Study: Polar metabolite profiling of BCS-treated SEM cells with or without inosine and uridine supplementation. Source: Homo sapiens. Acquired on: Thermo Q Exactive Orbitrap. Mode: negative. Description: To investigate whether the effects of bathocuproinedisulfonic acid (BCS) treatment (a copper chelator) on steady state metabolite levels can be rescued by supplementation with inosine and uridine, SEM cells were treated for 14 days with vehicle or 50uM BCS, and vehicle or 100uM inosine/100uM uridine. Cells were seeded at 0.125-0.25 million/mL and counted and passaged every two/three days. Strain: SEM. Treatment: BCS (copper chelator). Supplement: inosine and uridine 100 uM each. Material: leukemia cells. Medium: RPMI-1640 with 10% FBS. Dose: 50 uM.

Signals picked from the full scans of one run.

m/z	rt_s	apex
267.036	618	3.6e5
545.968	618	2.6e5
190.037	618	2.3e5
587.980	618	2.1e5
527.067	618	2.0e5
199.992	618	1.8e5
426.937	618	1.6e5
78.958	618	1.6e5
426.021	619	1.5e6
757.968	619	1.8e5
141.021	619	1.6e5
112.989	620	7.6e5
379.067	620	6.0e5
381.037	620	3.9e5
134.991	620	2.6e5
112.014	620	1.3e5
96.009	620	1.2e5
312.172	620	1.2e5
309.046	621	1.1e6
264.473	621	6.2e5
189.022	621	3.0e5
346.056	621	1.2e5
129.057	621	1.2e5
445.063	621	9.5e4
134.049	623	5.0e5
352.041	623	2.4e5
306.051	623	2.4e5
148.035	623	2.1e5
135.015	623	1.8e5
422.798	623	1.7e5
174.042	623	1.2e5
202.037	623	1.2e5
258.985	624	1.7e5
184.980	624	1.5e5
263.058	624	1.1e5
229.036	624	8.0e4
241.012	625	5.1e5
461.057	625	1.7e5
308.981	625	1.6e5
185.010	625	1.5e5
